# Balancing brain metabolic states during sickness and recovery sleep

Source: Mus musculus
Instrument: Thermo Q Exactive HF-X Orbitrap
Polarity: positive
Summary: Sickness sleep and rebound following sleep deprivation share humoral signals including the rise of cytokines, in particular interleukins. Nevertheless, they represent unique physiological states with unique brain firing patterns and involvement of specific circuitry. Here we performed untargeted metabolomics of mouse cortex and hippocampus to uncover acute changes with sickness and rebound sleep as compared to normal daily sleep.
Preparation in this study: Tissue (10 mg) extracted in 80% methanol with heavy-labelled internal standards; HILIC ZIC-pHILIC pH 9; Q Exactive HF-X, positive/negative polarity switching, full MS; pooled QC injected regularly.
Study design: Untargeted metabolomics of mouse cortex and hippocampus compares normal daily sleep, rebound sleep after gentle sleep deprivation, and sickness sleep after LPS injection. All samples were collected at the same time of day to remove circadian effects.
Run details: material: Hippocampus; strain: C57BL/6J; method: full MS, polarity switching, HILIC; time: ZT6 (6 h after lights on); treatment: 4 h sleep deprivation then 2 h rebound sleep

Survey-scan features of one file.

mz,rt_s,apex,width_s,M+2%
268.104,335,4.9e6,5,-
97.076,335,4.9e6,5,-
152.082,335,4.2e6,5,-
166.097,335,3.6e6,5,-
167.093,335,3.3e6,7,-
125.082,335,3.1e6,3,-
156.077,335,3.1e6,6,-
138.066,335,3.0e6,5,-
164.093,335,2.9e6,7,-
83.060,335,2.9e6,9,-
176.093,335,2.8e6,5,-
202.109,335,2.8e6,5,-
95.060,335,2.6e6,5,-
188.093,335,2.5e6,6,-
99.055,335,2.5e6,5,-
206.103,335,2.3e6,5,-
73.076,335,2.3e6,5,-
191.093,335,2.0e6,5,-
136.062,335,2.0e6,5,-
127.087,335,2.0e6,5,-
102.066,335,1.9e6,5,-
111.055,335,1.7e6,5,-
86.060,335,1.6e6,101,-
173.081,335,1.6e6,37,-
165.113,335,1.6e6,5,-
195.088,335,1.5e6,5,-
150.066,335,1.4e6,6,-
180.088,335,1.4e6,8,-
232.119,335,1.3e6,9,-
141.066,335,1.2e6,5,-
184.108,335,1.1e6,5,-
209.103,335,1.1e6,5,-
143.082,335,1.1e6,6,-
101.035,335,1.1e6,6,-
89.071,335,1.1e6,5,-
129.066,335,1.0e6,5,-
85.076,335,1.0e6,5,-
203.104,335,1.0e6,6,-
109.076,335,9.9e5,5,-
100.039,335,8.1e5,5,-
127.050,335,6.6e5,8,-
244.119,335,6.1e5,5,-
87.055,335,6.1e5,6,-
119.070,335,6.1e5,6,-
180.077,335,6.1e5,5,-
154.107,335,6.0e5,5,-
246.134,335,5.8e5,7,-
146.081,335,5.8e5,6,-
205.120,335,5.1e5,3,-
212.113,335,4.8e5,8,-
147.066,335,4.3e5,5,-
198.087,335,4.2e5,40,-
190.097,335,3.9e5,5,-
208.108,335,3.9e5,78,-
130.061,335,3.7e5,8,-
228.123,335,3.7e5,88,-
159.077,335,3.4e5,3,-
103.087,335,3.2e5,5,-
130.050,337,5.4e6,6,-
239.139,337,4.8e6,15,-
122.081,337,2.0e6,7,-
284.294,337,2.0e6,6,-
112.051,337,2.0e6,7,-
237.097,337,1.1e6,31,-
212.090,337,5.4e5,22,-
254.123,337,4.9e5,33,-
714.468,337,4.6e5,37,-
219.086,340,1.7e6,31,-
280.139,341,7.2e5,11,-
383.315,341,2.9e5,49,-
205.126,342,5.9e6,6,-
228.098,342,5.5e5,16,-
112.050,343,2.4e6,9,-
241.154,344,3.0e6,105,-
86.096,345,1.5e6,7,-
85.028,345,9.8e5,10,-
172.060,345,7.2e5,38,-
292.150,345,3.9e5,31,-
647.458,347,3.8e5,68,-
148.060,348,1.6e6,23,-
240.142,348,6.5e5,129,-
184.064,348,3.5e5,18,-
112.050,349,1.7e6,16,-
98.071,350,4.8e6,5,-
125.071,350,4.8e6,7,-
135.101,350,3.1e6,6,-
140.082,350,2.2e6,5,-
112.087,350,2.1e6,5,-
84.056,350,2.0e6,5,-
126.066,350,1.2e6,5,-
110.071,350,1.1e6,5,-
268.104,350,1.1e6,5,-
113.071,350,9.3e5,5,-
102.066,350,9.0e5,5,-
122.071,350,8.9e5,6,-
97.076,350,7.9e5,6,-
152.082,350,7.7e5,10,-
138.066,350,6.2e5,6,-
119.070,350,5.9e5,6,-
154.107,350,5.6e5,6,-
100.050,350,5.5e5,10,-
171.076,350,4.7e5,40,-
100.039,350,4.7e5,7,-
202.108,350,4.6e5,9,-
127.087,350,4.0e5,6,-
101.035,350,4.0e5,6,-
176.092,350,3.7e5,5,-
143.081,350,3.6e5,5,-
209.103,350,3.4e5,5,-
150.066,350,3.0e5,7,-
204.146,352,8.6e5,15,-
212.089,352,7.9e5,20,-
298.096,352,4.1e5,66,-
262.165,353,4.1e6,18,-
204.116,353,1.4e6,7,-
131.053,353,3.7e5,46,-
545.460,354,3.8e5,78,-
322.106,356,1.2e6,17,-
83.060,356,1.2e6,19,-
201.087,356,8.9e5,29,-
132.114,356,6.6e5,9,-
339.345,356,3.0e5,42,-
125.071,357,4.4e6,21,-
85.028,357,3.4e6,9,-
383.217,357,3.1e5,71,-
120.090,357,3.1e5,18,-
212.069,358,8.0e5,31,-
219.174,358,5.3e5,174,-
370.233,358,3.9e5,19,-
133.099,358,3.8e5,12,-
173.128,358,3.6e5,17,-
212.098,359,2.4e6,7,-
212.102,359,8.6e5,8,-
79.021,359,4.2e5,67,-
210.079,359,3.8e5,29,-
163.075,359,3.7e5,6,-
204.117,360,2.7e6,11,-
204.148,360,1.5e6,12,-
204.130,360,9.1e5,20,-
204.112,360,5.0e5,12,-
151.112,360,3.6e5,96,-
119.090,361,5.4e6,16,-
138.116,361,2.5e6,14,-
284.294,361,1.8e6,5,-
205.121,361,1.2e6,16,25
132.089,361,8.4e5,9,-
343.189,361,4.6e5,14,-
663.453,361,3.5e5,79,-
132.106,361,3.1e5,12,-
205.082,361,2.9e5,30,-
144.102,362,1.2e6,16,-
212.119,362,9.0e5,17,-
132.114,362,8.8e5,16,-
132.099,362,7.0e5,11,-
139.132,362,6.0e5,17,-
134.106,362,4.0e5,15,-
135.101,363,3.1e6,15,-
212.089,363,8.5e5,17,-
118.097,363,6.7e5,7,-
276.196,363,6.7e5,120,-
118.076,363,6.6e5,17,-
132.090,363,5.2e5,24,-
100.112,363,4.7e5,10,-
489.397,363,3.2e5,67,-
119.083,363,3.2e5,16,-
84.044,365,2.0e6,38,-
137.046,365,2.0e6,5,-
116.071,365,1.8e6,15,-
332.146,365,5.7e5,17,-
339.164,365,4.1e5,26,-
185.154,365,3.1e5,36,-
239.106,365,3.0e5,23,-
149.023,366,6.3e6,6,-
204.118,366,2.4e6,10,-
145.049,366,1.7e6,17,-
98.071,366,9.5e5,6,-
319.115,366,3.3e5,36,-
144.138,367,6.5e5,17,-
242.158,367,4.1e5,84,-
223.034,368,4.7e5,15,-
201.052,369,3.1e6,38,-
157.061,369,2.9e6,33,-
122.081,369,2.2e6,38,-
118.088,369,9.7e5,15,-
186.112,369,4.2e5,15,-
210.134,370,3.0e6,122,-
139.050,370,1.8e6,27,-
146.980,370,5.9e5,87,-
538.162,370,3.1e5,81,-
112.087,374,6.8e5,5,-
83.060,375,9.5e5,5,-
307.044,376,7.0e5,12,-
138.055,376,3.4e5,8,-
135.102,377,3.0e6,12,-
372.151,377,2.2e6,16,-
537.168,377,2.0e6,11,-
291.070,377,1.3e6,14,-
480.175,377,3.5e5,12,-
174.149,377,3.3e5,16,-
138.043,378,1.8e6,11,-
